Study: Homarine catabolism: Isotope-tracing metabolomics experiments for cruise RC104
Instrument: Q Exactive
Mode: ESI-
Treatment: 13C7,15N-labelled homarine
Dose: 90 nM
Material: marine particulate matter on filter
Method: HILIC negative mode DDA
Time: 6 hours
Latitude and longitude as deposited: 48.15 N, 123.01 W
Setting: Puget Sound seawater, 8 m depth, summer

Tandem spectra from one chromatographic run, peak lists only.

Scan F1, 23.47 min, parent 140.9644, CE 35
| m/z | rel. int. |
|---|---|
| 63.961 | 2 |
| 74.993 | 100 |
| 99.055 | 3 |
| 114.008 | 2 |

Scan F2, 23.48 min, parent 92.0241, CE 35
| m/z | rel. int. |
|---|---|
| 50.002 | 5 |
| 65.013 | 100 |
| 92.024 | 50 |

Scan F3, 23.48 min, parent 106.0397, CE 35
| m/z | rel. int. |
|---|---|
| 64.018 | 11 |
| 65.013 | 15 |
| 65.997 | 1 |
| 70.926 | 1 |
| 79.029 | 1 |
| 106.040 | 100 |

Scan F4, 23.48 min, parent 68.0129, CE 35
| m/z | rel. int. |
|---|---|
| 50.002 | 38 |
| 65.997 | 3 |
| 68.013 | 100 |

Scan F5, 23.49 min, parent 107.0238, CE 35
| m/z | rel. int. |
|---|---|
| 64.005 | 6 |
| 64.018 | 2 |
| 65.013 | 100 |
| 65.997 | 15 |
| 66.008 | 5 |

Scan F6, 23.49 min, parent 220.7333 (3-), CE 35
| m/z | rel. int. |
|---|---|
| 65.013 | 26 |
| 74.993 | 90 |
| 82.040 | 42 |
| 95.024 | 27 |
| 109.040 | 26 |
| 134.035 | 28 |
| 136.051 | 34 |
| 140.965 | 49 |
| 180.957 | 100 |
| 194.056 | 49 |

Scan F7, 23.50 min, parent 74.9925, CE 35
| m/z | rel. int. |
|---|---|
| 57.992 | 1 |
| 72.992 | 1 |
| 74.993 | 100 |

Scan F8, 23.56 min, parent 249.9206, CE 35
| m/z | rel. int. |
|---|---|
| 65.013 | 14 |
| 74.993 | 57 |
| 75.993 | 24 |
| 76.990 | 17 |
| 82.040 | 19 |
| 137.035 | 15 |
| 150.066 | 14 |
| 226.922 | 16 |
| 236.932 | 25 |
| 249.920 | 100 |

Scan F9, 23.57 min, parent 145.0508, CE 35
| m/z | rel. int. |
|---|---|
| 64.018 | 4 |
| 65.013 | 10 |
| 65.997 | 6 |
| 77.013 | 10 |
| 104.024 | 7 |
| 105.032 | 7 |
| 118.040 | 100 |
| 119.024 | 8 |
| 130.027 | 4 |
| 145.051 | 48 |

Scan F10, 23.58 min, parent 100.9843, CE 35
| m/z | rel. int. |
|---|---|
| 56.995 | 100 |
| 57.992 | 8 |
| 57.994 | 6 |
| 58.029 | 14 |
| 59.926 | 6 |
| 60.992 | 48 |
| 74.993 | 26 |

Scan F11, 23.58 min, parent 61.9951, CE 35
| m/z | rel. int. |
|---|---|
| 60.992 | 1 |
| 61.987 | 100 |
| 61.995 | 77 |

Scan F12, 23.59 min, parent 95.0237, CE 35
| m/z | rel. int. |
|---|---|
| 50.002 | 3 |
| 58.971 | 5 |
| 67.029 | 3 |
| 68.013 | 15 |
| 76.969 | 100 |
| 78.918 | 6 |
| 95.024 | 24 |

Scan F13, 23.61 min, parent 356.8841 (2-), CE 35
| m/z | rel. int. |
|---|---|
| 74.993 | 100 |
| 140.964 | 26 |
| 188.939 | 53 |
| 217.411 | 21 |
| 246.930 | 91 |
| 294.904 | 32 |
| 336.889 | 57 |
| 356.883 | 31 |
| 400.868 | 100 |
| 506.832 | 26 |

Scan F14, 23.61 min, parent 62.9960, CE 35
| m/z | rel. int. |
|---|---|
| 62.996 | 100 |

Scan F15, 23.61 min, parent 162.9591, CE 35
| m/z | rel. int. |
|---|---|
| 56.995 | 100 |
| 65.013 | 3 |
| 82.040 | 8 |
| 120.056 | 3 |
| 121.040 | 4 |
| 121.051 | 10 |
| 122.967 | 61 |
| 136.051 | 6 |
| 140.977 | 38 |
| 162.959 | 15 |

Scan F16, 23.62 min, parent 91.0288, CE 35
| m/z | rel. int. |
|---|---|
| 50.002 | 25 |
| 64.005 | 1 |
| 64.018 | 4 |
| 65.013 | 3 |
| 74.990 | 6 |
| 79.971 | 1 |
| 91.029 | 100 |

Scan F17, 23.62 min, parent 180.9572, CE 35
| m/z | rel. int. |
|---|---|
| 74.993 | 100 |
| 140.964 | 48 |
| 158.975 | 15 |
| 180.957 | 5 |

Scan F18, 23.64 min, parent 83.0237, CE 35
| m/z | rel. int. |
|---|---|
| 56.000 | 1 |
| 65.013 | 3 |
| 65.997 | 1 |
| 68.000 | 2 |
| 83.024 | 100 |

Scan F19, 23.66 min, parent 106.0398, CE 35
| m/z | rel. int. |
|---|---|
| 64.018 | 10 |
| 65.013 | 15 |
| 65.997 | 1 |
| 79.029 | 1 |
| 106.040 | 100 |

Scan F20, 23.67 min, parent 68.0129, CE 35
| m/z | rel. int. |
|---|---|
| 50.002 | 33 |
| 65.997 | 3 |
| 68.013 | 100 |

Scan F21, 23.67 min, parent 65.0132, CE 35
| m/z | rel. int. |
|---|---|
| 64.005 | 4 |
| 65.013 | 100 |

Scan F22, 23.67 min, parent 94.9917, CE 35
| m/z | rel. int. |
|---|---|
| 50.002 | 2 |
| 58.971 | 3 |
| 67.029 | 2 |
| 68.013 | 11 |
| 76.969 | 75 |
| 78.918 | 5 |
| 94.992 | 100 |

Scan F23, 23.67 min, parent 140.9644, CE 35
| m/z | rel. int. |
|---|---|
| 74.993 | 100 |

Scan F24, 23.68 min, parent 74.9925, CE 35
| m/z | rel. int. |
|---|---|
| 57.992 | 2 |
| 59.966 | 1 |
| 72.992 | 2 |
| 74.993 | 100 |

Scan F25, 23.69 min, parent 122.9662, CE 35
| m/z | rel. int. |
|---|---|
| 56.995 | 100 |
| 58.029 | 5 |
| 59.984 | 29 |
| 65.013 | 17 |
| 66.008 | 4 |
| 68.013 | 6 |
| 81.045 | 23 |
| 82.028 | 8 |
| 95.024 | 5 |
| 122.966 | 7 |

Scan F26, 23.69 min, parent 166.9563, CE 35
| m/z | rel. int. |
|---|---|
| 60.992 | 43 |
| 68.013 | 59 |
| 82.040 | 100 |
| 104.141 | 39 |
| 110.035 | 46 |
| 122.966 | 79 |
| 125.034 | 70 |
| 138.115 | 51 |
| 140.977 | 86 |

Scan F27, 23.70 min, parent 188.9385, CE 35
| m/z | rel. int. |
|---|---|
| 56.995 | 97 |
| 59.984 | 17 |
| 106.040 | 3 |
| 148.051 | 5 |
| 148.961 | 4 |
| 162.066 | 4 |
| 162.959 | 7 |
| 188.939 | 100 |

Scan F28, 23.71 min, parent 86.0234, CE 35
| m/z | rel. int. |
|---|---|
| 57.992 | 4 |
| 58.029 | 3 |
| 59.013 | 1 |
| 67.965 | 1 |
| 68.013 | 4 |
| 68.024 | 1 |
| 73.959 | 1 |
| 86.023 | 100 |

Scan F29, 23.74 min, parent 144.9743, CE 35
| m/z | rel. int. |
|---|---|
| 56.995 | 34 |
| 64.930 | 5 |
| 65.013 | 9 |
| 67.017 | 5 |
| 77.013 | 10 |
| 91.029 | 6 |
| 114.939 | 6 |
| 118.040 | 100 |
| 120.920 | 5 |
| 130.104 | 6 |

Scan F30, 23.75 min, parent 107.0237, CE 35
| m/z | rel. int. |
|---|---|
| 64.005 | 8 |
| 65.013 | 100 |
| 65.997 | 21 |
| 66.008 | 5 |
| 107.024 | 15 |

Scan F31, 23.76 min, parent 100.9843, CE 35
| m/z | rel. int. |
|---|---|
| 56.995 | 100 |
| 58.029 | 8 |
| 60.992 | 42 |
| 76.049 | 7 |
| 83.886 | 7 |

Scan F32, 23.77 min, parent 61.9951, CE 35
| m/z | rel. int. |
|---|---|
| 60.992 | 1 |
| 61.987 | 99 |
| 61.995 | 100 |

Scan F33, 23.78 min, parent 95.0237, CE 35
| m/z | rel. int. |
|---|---|
| 50.002 | 3 |
| 58.971 | 3 |
| 67.029 | 3 |
| 68.013 | 24 |
| 76.969 | 100 |
| 78.918 | 8 |
| 95.024 | 33 |

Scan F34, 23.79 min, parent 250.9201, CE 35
| m/z | rel. int. |
|---|---|
| 56.995 | 5 |
| 74.993 | 100 |
| 75.993 | 9 |
| 140.965 | 6 |
| 158.975 | 2 |
| 188.939 | 35 |
| 206.937 | 3 |
| 206.949 | 17 |
| 224.948 | 4 |
| 246.930 | 10 |

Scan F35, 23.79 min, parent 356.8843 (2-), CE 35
| m/z | rel. int. |
|---|---|
| 74.993 | 90 |
| 140.965 | 26 |
| 188.939 | 47 |
| 224.947 | 20 |
| 246.930 | 84 |
| 294.903 | 35 |
| 336.889 | 45 |
| 356.884 | 20 |
| 400.868 | 100 |
| 506.832 | 26 |

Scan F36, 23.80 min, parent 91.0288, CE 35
| m/z | rel. int. |
|---|---|
| 50.002 | 26 |
| 64.005 | 1 |
| 64.018 | 5 |
| 65.013 | 3 |
| 74.989 | 7 |
| 91.029 | 100 |

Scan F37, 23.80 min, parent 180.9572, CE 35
| m/z | rel. int. |
|---|---|
| 74.993 | 100 |
| 140.965 | 46 |
| 158.975 | 15 |
| 180.957 | 6 |

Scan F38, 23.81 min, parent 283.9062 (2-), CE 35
| m/z | rel. int. |
|---|---|
| 74.993 | 28 |
| 140.965 | 64 |
| 158.975 | 25 |
| 188.939 | 100 |
| 206.949 | 46 |
| 228.931 | 29 |
| 246.930 | 30 |
| 272.922 | 13 |
| 294.903 | 20 |
| 400.868 | 54 |

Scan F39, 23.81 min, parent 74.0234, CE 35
| m/z | rel. int. |
|---|---|
| 57.992 | 97 |
| 59.013 | 3 |
| 59.984 | 11 |
| 74.023 | 100 |

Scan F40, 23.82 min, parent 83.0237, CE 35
| m/z | rel. int. |
|---|---|
| 65.013 | 4 |
| 65.997 | 1 |
| 68.000 | 2 |
| 83.024 | 100 |

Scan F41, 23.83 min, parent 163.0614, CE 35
| m/z | rel. int. |
|---|---|
| 56.995 | 100 |
| 96.987 | 3 |
| 122.966 | 67 |
| 140.977 | 39 |

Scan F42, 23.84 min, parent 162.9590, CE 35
| m/z | rel. int. |
|---|---|
| 56.995 | 100 |
| 96.987 | 3 |
| 122.966 | 62 |
| 140.977 | 37 |
| 162.959 | 15 |

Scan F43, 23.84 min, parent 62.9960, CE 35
| m/z | rel. int. |
|---|---|
| 62.996 | 100 |

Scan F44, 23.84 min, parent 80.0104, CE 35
| m/z | rel. int. |
|---|---|
| 61.969 | 100 |
| 62.931 | 32 |
| 65.009 | 37 |
| 73.887 | 38 |

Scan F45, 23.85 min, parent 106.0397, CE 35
| m/z | rel. int. |
|---|---|
| 64.018 | 11 |
| 65.013 | 15 |
| 65.997 | 1 |
| 79.029 | 1 |
| 106.040 | 100 |

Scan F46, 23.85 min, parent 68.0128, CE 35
| m/z | rel. int. |
|---|---|
| 50.002 | 40 |
| 65.997 | 3 |
| 68.013 | 100 |

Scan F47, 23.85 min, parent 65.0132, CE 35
| m/z | rel. int. |
|---|---|
| 64.005 | 4 |
| 65.013 | 100 |

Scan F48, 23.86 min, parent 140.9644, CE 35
| m/z | rel. int. |
|---|---|
| 74.993 | 100 |

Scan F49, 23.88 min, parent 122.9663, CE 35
| m/z | rel. int. |
|---|---|
| 56.995 | 100 |
| 59.972 | 4 |
| 59.984 | 30 |
| 64.969 | 4 |
| 65.013 | 10 |
| 66.954 | 4 |
| 71.089 | 4 |
| 79.029 | 4 |
| 81.044 | 16 |
| 122.966 | 8 |

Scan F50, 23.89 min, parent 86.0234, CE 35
| m/z | rel. int. |
|---|---|
| 57.992 | 5 |
| 58.029 | 2 |
| 59.013 | 2 |
| 68.013 | 4 |
| 68.080 | 1 |
| 74.035 | 1 |
| 74.043 | 1 |
| 86.023 | 100 |

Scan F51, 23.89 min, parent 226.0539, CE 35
| m/z | rel. int. |
|---|---|
| 57.033 | 72 |
| 65.013 | 4 |
| 92.049 | 10 |
| 93.033 | 5 |
| 141.000 | 43 |
| 156.011 | 100 |
| 172.051 | 8 |
| 199.062 | 14 |
| 219.200 | 4 |
| 226.054 | 68 |

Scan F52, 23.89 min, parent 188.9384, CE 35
| m/z | rel. int. |
|---|---|
| 56.995 | 84 |
| 59.984 | 14 |
| 162.959 | 7 |
| 188.939 | 100 |

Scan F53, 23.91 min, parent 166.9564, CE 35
| m/z | rel. int. |
|---|---|
| 60.992 | 46 |
| 65.042 | 43 |
| 76.918 | 47 |
| 98.023 | 45 |
| 111.098 | 47 |
| 122.967 | 100 |
| 124.051 | 46 |
| 140.977 | 91 |
| 145.002 | 45 |
| 145.890 | 48 |

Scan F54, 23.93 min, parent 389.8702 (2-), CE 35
| m/z | rel. int. |
|---|---|
| 188.939 | 68 |
| 206.949 | 30 |
| 246.930 | 79 |
| 294.903 | 59 |
| 312.915 | 37 |
| 334.896 | 60 |
| 352.894 | 31 |
| 378.873 | 51 |
| 389.871 | 100 |
| 400.868 | 90 |

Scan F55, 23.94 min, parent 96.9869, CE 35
| m/z | rel. int. |
|---|---|
| 56.995 | 100 |
| 78.958 | 3 |
| 78.966 | 3 |
| 80.916 | 9 |

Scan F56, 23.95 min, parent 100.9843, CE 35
| m/z | rel. int. |
|---|---|
| 54.598 | 9 |
| 56.393 | 10 |
| 56.995 | 100 |
| 60.992 | 54 |
| 67.459 | 8 |
| 67.487 | 8 |
| 67.544 | 11 |
| 69.873 | 8 |
| 81.364 | 9 |
| 97.287 | 9 |

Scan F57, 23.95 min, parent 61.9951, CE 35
| m/z | rel. int. |
|---|---|
| 60.992 | 1 |
| 61.987 | 87 |
| 61.995 | 100 |

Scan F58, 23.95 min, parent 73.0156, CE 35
| m/z | rel. int. |
|---|---|
| 50.459 | 2 |
| 54.660 | 2 |
| 56.388 | 2 |
| 57.892 | 2 |
| 57.992 | 8 |
| 59.027 | 2 |
| 67.661 | 2 |
| 67.709 | 3 |
| 70.215 | 3 |
| 73.016 | 100 |

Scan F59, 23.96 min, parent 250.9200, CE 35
| m/z | rel. int. |
|---|---|
| 56.995 | 5 |
| 74.993 | 100 |
| 75.993 | 10 |
| 140.965 | 7 |
| 158.975 | 2 |
| 188.939 | 39 |
| 206.937 | 3 |
| 206.949 | 16 |
| 224.947 | 3 |
| 246.930 | 10 |

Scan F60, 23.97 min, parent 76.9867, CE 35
| m/z | rel. int. |
|---|---|
| 59.984 | 100 |
| 76.987 | 5 |
| 76.990 | 4 |

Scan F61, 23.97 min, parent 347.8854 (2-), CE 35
| m/z | rel. int. |
|---|---|
| 56.995 | 12 |
| 162.959 | 5 |
| 188.939 | 100 |
| 206.949 | 36 |
| 294.903 | 66 |
| 312.914 | 30 |
| 347.886 | 14 |
| 356.904 | 6 |
| 400.868 | 75 |
| 506.832 | 10 |

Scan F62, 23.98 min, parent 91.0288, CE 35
| m/z | rel. int. |
|---|---|
| 50.002 | 23 |
| 59.966 | 1 |
| 64.006 | 1 |
| 64.018 | 5 |
| 65.013 | 2 |
| 71.077 | 1 |
| 74.990 | 6 |
| 91.029 | 100 |

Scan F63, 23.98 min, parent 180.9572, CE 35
| m/z | rel. int. |
|---|---|
| 74.993 | 100 |
| 140.964 | 49 |
| 158.975 | 16 |
| 180.957 | 5 |

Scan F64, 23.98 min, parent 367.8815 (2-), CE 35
| m/z | rel. int. |
|---|---|
| 188.939 | 93 |
| 206.949 | 36 |
| 228.931 | 12 |
| 294.903 | 70 |
| 312.914 | 37 |
| 334.896 | 44 |
| 347.886 | 35 |
| 367.882 | 7 |
| 400.868 | 100 |
| 506.832 | 14 |

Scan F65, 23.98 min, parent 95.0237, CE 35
| m/z | rel. int. |
|---|---|
| 50.002 | 5 |
| 58.971 | 3 |
| 65.013 | 2 |
| 65.997 | 2 |
| 67.029 | 5 |
| 68.013 | 32 |
| 76.969 | 100 |
| 78.918 | 10 |
| 95.024 | 44 |

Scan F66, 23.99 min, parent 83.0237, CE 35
| m/z | rel. int. |
|---|---|
| 59.905 | 1 |
| 65.013 | 5 |
| 65.997 | 2 |
| 68.000 | 3 |
| 83.024 | 100 |

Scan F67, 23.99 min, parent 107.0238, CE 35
| m/z | rel. int. |
|---|---|
| 64.005 | 8 |
| 65.013 | 100 |
| 65.997 | 27 |
| 66.008 | 5 |
| 107.024 | 18 |

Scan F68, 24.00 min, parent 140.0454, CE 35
| m/z | rel. int. |
|---|---|
| 56.995 | 3 |
| 60.008 | 3 |
| 74.993 | 100 |
| 82.040 | 44 |
| 83.024 | 27 |
| 97.039 | 7 |
| 98.023 | 6 |
| 98.035 | 7 |
| 110.035 | 4 |
| 140.045 | 19 |

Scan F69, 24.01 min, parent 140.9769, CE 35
| m/z | rel. int. |
|---|---|
| 56.995 | 3 |
| 63.961 | 3 |
| 74.993 | 100 |
| 75.993 | 2 |
| 98.023 | 2 |
| 99.055 | 2 |

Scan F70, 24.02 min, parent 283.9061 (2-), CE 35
| m/z | rel. int. |
|---|---|
| 74.993 | 18 |
| 140.964 | 42 |
| 158.975 | 16 |
| 188.939 | 100 |
| 206.949 | 45 |
| 228.931 | 43 |
| 243.919 | 16 |
| 246.930 | 20 |
| 272.922 | 19 |
| 400.868 | 31 |

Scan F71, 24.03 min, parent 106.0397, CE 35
| m/z | rel. int. |
|---|---|
| 64.018 | 10 |
| 65.013 | 16 |
| 65.085 | 1 |
| 65.097 | 1 |
| 65.997 | 2 |
| 79.029 | 1 |
| 106.040 | 100 |

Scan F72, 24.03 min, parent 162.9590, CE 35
| m/z | rel. int. |
|---|---|
| 56.995 | 100 |
| 96.987 | 3 |
| 122.966 | 66 |
| 140.977 | 39 |
| 162.959 | 16 |

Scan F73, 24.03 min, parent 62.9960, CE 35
| m/z | rel. int. |
|---|---|
| 60.992 | 1 |
| 62.996 | 100 |

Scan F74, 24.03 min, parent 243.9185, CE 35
| m/z | rel. int. |
|---|---|
| 56.995 | 23 |
| 162.959 | 7 |
| 188.939 | 100 |
| 206.949 | 50 |
| 217.072 | 3 |
| 243.919 | 7 |

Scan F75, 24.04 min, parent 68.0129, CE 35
| m/z | rel. int. |
|---|---|
| 50.002 | 37 |
| 65.997 | 4 |
| 68.013 | 100 |

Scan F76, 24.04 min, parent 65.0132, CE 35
| m/z | rel. int. |
|---|---|
| 64.005 | 4 |
| 65.013 | 100 |

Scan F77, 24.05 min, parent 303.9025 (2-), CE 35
| m/z | rel. int. |
|---|---|
| 74.993 | 92 |
| 140.964 | 34 |
| 180.957 | 22 |
| 188.939 | 39 |
| 206.937 | 32 |
| 206.949 | 16 |
| 224.947 | 36 |
| 294.903 | 28 |
| 312.914 | 16 |
| 400.867 | 100 |

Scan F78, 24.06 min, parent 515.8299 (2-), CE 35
| m/z | rel. int. |
|---|---|
| 188.939 | 12 |
| 246.930 | 9 |
| 294.903 | 10 |
| 400.867 | 37 |
| 458.859 | 8 |
| 482.845 | 14 |
| 484.837 | 8 |
| 495.835 | 100 |
| 496.336 | 11 |
| 515.831 | 63 |

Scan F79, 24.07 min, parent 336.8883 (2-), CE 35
| m/z | rel. int. |
|---|---|
| 140.964 | 29 |
| 188.939 | 80 |
| 190.943 | 41 |
| 206.949 | 30 |
| 246.930 | 100 |
| 294.903 | 35 |
| 296.908 | 70 |
| 312.914 | 20 |
| 314.918 | 35 |
| 400.868 | 63 |

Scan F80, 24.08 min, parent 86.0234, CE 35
| m/z | rel. int. |
|---|---|
| 57.992 | 4 |
| 58.029 | 3 |
| 59.013 | 2 |
| 68.013 | 4 |
| 73.977 | 1 |
| 74.055 | 1 |
| 74.090 | 1 |
| 86.023 | 100 |

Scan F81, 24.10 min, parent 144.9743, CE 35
| m/z | rel. int. |
|---|---|
| 56.006 | 5 |
| 56.995 | 100 |
| 60.992 | 6 |
| 74.007 | 5 |
| 74.042 | 5 |
| 74.078 | 5 |
| 77.013 | 8 |
| 79.042 | 5 |
| 100.984 | 7 |
| 118.040 | 26 |

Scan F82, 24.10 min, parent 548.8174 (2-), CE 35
| m/z | rel. int. |
|---|---|
| 188.939 | 16 |
| 294.903 | 13 |
| 312.914 | 8 |
| 400.868 | 38 |
| 402.872 | 24 |
| 482.846 | 7 |
| 506.832 | 14 |
| 508.836 | 25 |
| 535.827 | 7 |
| 548.817 | 100 |

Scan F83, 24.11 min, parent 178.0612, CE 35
| m/z | rel. int. |
|---|---|
| 65.997 | 5 |
| 68.013 | 4 |
| 71.982 | 100 |
| 107.024 | 5 |
| 109.040 | 6 |
| 119.024 | 5 |
| 121.040 | 5 |
| 137.035 | 5 |
| 151.050 | 10 |
| 178.061 | 12 |

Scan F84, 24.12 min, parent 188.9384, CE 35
| m/z | rel. int. |
|---|---|
| 56.995 | 86 |
| 59.984 | 14 |
| 162.959 | 6 |
| 188.939 | 100 |

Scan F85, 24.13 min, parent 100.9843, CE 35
| m/z | rel. int. |
|---|---|
| 56.995 | 100 |
| 60.461 | 7 |
| 60.992 | 54 |
| 67.471 | 8 |
| 67.736 | 7 |
| 70.593 | 7 |
| 84.196 | 8 |
| 84.426 | 9 |
| 93.674 | 7 |
| 95.835 | 7 |

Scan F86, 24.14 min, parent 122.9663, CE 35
| m/z | rel. int. |
|---|---|
| 56.995 | 100 |
| 59.984 | 37 |
| 65.013 | 4 |
| 66.009 | 4 |
| 81.045 | 8 |
| 82.029 | 4 |
| 94.044 | 3 |
| 96.008 | 3 |
| 112.022 | 3 |
| 122.967 | 8 |

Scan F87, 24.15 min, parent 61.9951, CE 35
| m/z | rel. int. |
|---|---|
| 60.992 | 1 |
| 61.987 | 87 |
| 61.995 | 100 |

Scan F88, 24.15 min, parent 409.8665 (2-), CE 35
| m/z | rel. int. |
|---|---|
| 74.993 | 25 |
| 188.939 | 28 |
| 246.930 | 40 |
| 294.904 | 22 |
| 352.894 | 20 |
| 378.873 | 28 |
| 389.871 | 84 |
| 400.868 | 75 |
| 409.867 | 100 |
| 418.866 | 19 |

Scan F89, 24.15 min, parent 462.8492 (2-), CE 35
| m/z | rel. int. |
|---|---|
| 188.939 | 20 |
| 246.929 | 17 |
| 294.903 | 15 |
| 378.873 | 12 |
| 400.867 | 53 |
| 442.853 | 100 |
| 443.353 | 12 |
| 458.859 | 10 |
| 462.849 | 69 |
| 484.838 | 14 |

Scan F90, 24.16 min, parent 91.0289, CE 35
| m/z | rel. int. |
|---|---|
| 50.002 | 27 |
| 64.006 | 1 |
| 64.018 | 5 |
| 65.013 | 2 |
| 74.990 | 5 |
| 91.029 | 100 |

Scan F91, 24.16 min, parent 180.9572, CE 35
| m/z | rel. int. |
|---|---|
| 74.993 | 100 |
| 140.964 | 48 |
| 158.975 | 16 |
| 180.957 | 5 |

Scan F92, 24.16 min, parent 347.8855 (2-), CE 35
| m/z | rel. int. |
|---|---|
| 56.995 | 11 |
| 162.959 | 5 |
| 188.939 | 100 |
| 206.949 | 36 |
| 294.903 | 64 |
| 312.914 | 34 |
| 347.885 | 17 |
| 356.904 | 4 |
| 400.868 | 80 |
| 506.832 | 11 |

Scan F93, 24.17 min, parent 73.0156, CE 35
| m/z | rel. int. |
|---|---|
| 56.995 | 2 |
| 57.992 | 12 |
| 61.831 | 2 |
| 62.595 | 2 |
| 63.322 | 2 |
| 64.870 | 2 |
| 70.443 | 2 |
| 73.016 | 100 |

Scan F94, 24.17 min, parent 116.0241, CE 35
| m/z | rel. int. |
|---|---|
| 58.029 | 5 |
| 65.013 | 28 |
| 71.982 | 4 |
| 72.044 | 2 |
| 73.028 | 3 |
| 74.023 | 14 |
| 75.993 | 3 |
| 89.013 | 90 |
| 90.008 | 12 |
| 116.024 | 100 |

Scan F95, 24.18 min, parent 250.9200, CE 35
| m/z | rel. int. |
|---|---|
| 56.995 | 5 |
| 65.013 | 3 |
| 74.993 | 100 |
| 75.993 | 9 |
| 140.964 | 8 |
| 188.939 | 37 |
| 206.949 | 17 |
| 214.855 | 6 |
| 224.947 | 3 |
| 246.930 | 11 |

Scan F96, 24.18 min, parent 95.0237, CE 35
| m/z | rel. int. |
|---|---|
| 50.002 | 4 |
| 58.971 | 2 |
| 65.013 | 2 |
| 65.997 | 2 |
| 67.029 | 5 |
| 68.013 | 32 |
| 76.969 | 100 |
| 78.918 | 10 |
| 95.024 | 46 |

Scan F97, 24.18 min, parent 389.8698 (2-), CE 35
| m/z | rel. int. |
|---|---|
| 188.939 | 71 |
| 206.950 | 28 |
| 246.930 | 61 |
| 294.904 | 78 |
| 312.915 | 45 |
| 334.897 | 98 |
| 352.894 | 25 |
| 378.874 | 43 |
| 389.871 | 100 |
| 400.868 | 83 |

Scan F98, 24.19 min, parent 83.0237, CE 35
| m/z | rel. int. |
|---|---|
| 65.013 | 5 |
| 65.997 | 1 |
| 68.000 | 3 |
| 83.024 | 100 |

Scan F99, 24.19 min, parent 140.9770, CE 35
| m/z | rel. int. |
|---|---|
| 56.995 | 3 |
| 63.961 | 4 |
| 74.993 | 100 |
| 75.993 | 5 |
| 83.024 | 3 |
| 98.024 | 3 |
| 99.055 | 3 |
| 111.019 | 3 |
| 114.008 | 3 |
| 114.018 | 2 |

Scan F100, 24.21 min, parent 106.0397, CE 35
| m/z | rel. int. |
|---|---|
| 64.018 | 11 |
| 65.013 | 15 |
| 65.997 | 3 |
| 79.029 | 1 |
| 106.040 | 100 |

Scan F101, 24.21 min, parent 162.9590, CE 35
| m/z | rel. int. |
|---|---|
| 56.995 | 100 |
| 96.987 | 2 |
| 122.966 | 67 |
| 140.977 | 39 |
| 162.959 | 15 |

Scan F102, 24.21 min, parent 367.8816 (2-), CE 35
| m/z | rel. int. |
|---|---|
| 56.995 | 7 |
| 188.939 | 88 |
| 206.949 | 35 |
| 228.931 | 12 |
| 294.903 | 72 |
| 312.914 | 34 |
| 334.896 | 42 |
| 347.886 | 31 |
| 400.868 | 100 |
| 506.832 | 13 |

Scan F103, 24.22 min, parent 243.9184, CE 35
| m/z | rel. int. |
|---|---|
| 56.995 | 24 |
| 162.959 | 7 |
| 188.939 | 100 |
| 206.949 | 50 |
| 217.072 | 2 |
| 243.919 | 7 |

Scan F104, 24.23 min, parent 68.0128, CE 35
| m/z | rel. int. |
|---|---|
| 50.002 | 40 |
| 65.997 | 3 |
| 68.013 | 100 |

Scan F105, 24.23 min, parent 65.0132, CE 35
| m/z | rel. int. |
|---|---|
| 64.005 | 4 |
| 65.013 | 100 |

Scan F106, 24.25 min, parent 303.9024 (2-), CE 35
| m/z | rel. int. |
|---|---|
| 74.993 | 93 |
| 140.965 | 30 |
| 180.957 | 20 |
| 188.939 | 38 |
| 206.937 | 30 |
| 206.949 | 15 |
| 224.947 | 36 |
| 294.904 | 28 |
| 312.915 | 16 |
| 400.868 | 100 |

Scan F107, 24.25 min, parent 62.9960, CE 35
| m/z | rel. int. |
|---|---|
| 62.996 | 100 |

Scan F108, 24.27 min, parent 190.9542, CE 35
| m/z | rel. int. |
|---|---|
| 56.995 | 80 |
| 65.997 | 21 |
| 84.989 | 100 |
| 121.040 | 23 |
| 122.035 | 15 |
| 134.035 | 22 |
| 146.035 | 16 |
| 148.051 | 19 |
| 164.046 | 40 |
| 190.954 | 16 |

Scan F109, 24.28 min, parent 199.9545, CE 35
| m/z | rel. int. |
|---|---|
| 65.013 | 8 |
| 80.916 | 17 |
| 93.990 | 100 |
| 94.992 | 12 |
| 120.971 | 6 |
| 130.040 | 5 |
| 146.035 | 11 |
| 159.030 | 5 |
| 173.035 | 5 |
| 173.046 | 19 |

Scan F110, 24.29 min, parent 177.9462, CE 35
| m/z | rel. int. |
|---|---|
| 65.997 | 5 |
| 71.982 | 100 |
| 107.024 | 3 |
| 109.039 | 4 |
| 119.024 | 3 |
| 121.040 | 4 |
| 137.035 | 4 |
| 148.051 | 3 |
| 151.050 | 7 |
| 177.946 | 4 |

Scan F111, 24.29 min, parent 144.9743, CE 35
| m/z | rel. int. |
|---|---|
| 56.995 | 100 |
| 60.992 | 16 |
| 71.955 | 5 |
| 77.098 | 5 |
| 79.894 | 5 |
| 100.985 | 9 |
| 108.961 | 5 |
| 118.040 | 15 |

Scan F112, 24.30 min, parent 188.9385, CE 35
| m/z | rel. int. |
|---|---|
| 56.995 | 90 |
| 59.984 | 14 |
| 162.959 | 6 |
| 188.939 | 100 |

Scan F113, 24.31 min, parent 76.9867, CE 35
| m/z | rel. int. |
|---|---|
| 59.984 | 100 |
| 76.987 | 5 |

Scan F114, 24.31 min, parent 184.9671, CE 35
| m/z | rel. int. |
|---|---|
| 61.896 | 26 |
| 75.909 | 29 |
| 85.059 | 30 |
| 91.029 | 45 |
| 122.967 | 36 |
| 141.976 | 29 |
| 158.035 | 100 |
| 159.048 | 30 |
| 160.992 | 33 |
| 170.155 | 32 |

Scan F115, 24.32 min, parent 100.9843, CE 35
| m/z | rel. int. |
|---|---|
| 51.047 | 5 |
| 56.995 | 100 |
| 60.992 | 31 |
| 71.074 | 5 |
| 79.086 | 5 |

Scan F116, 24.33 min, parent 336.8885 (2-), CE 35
| m/z | rel. int. |
|---|---|
| 140.965 | 27 |
| 188.939 | 91 |
| 190.943 | 62 |
| 206.949 | 36 |
| 208.954 | 23 |
| 246.930 | 95 |
| 294.903 | 40 |
| 296.908 | 100 |
| 314.919 | 56 |
| 400.868 | 60 |

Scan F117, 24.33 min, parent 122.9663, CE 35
| m/z | rel. int. |
|---|---|
| 55.963 | 4 |
| 55.965 | 4 |
| 56.006 | 4 |
| 56.995 | 100 |
| 59.984 | 36 |
| 65.013 | 7 |
| 77.870 | 4 |
| 81.044 | 5 |
| 117.036 | 4 |
| 122.966 | 12 |

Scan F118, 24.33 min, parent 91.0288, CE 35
| m/z | rel. int. |
|---|---|
| 50.002 | 27 |
| 59.966 | 1 |
| 64.005 | 1 |
| 64.018 | 4 |
| 65.013 | 3 |
| 74.091 | 1 |
| 74.990 | 7 |
| 91.029 | 100 |
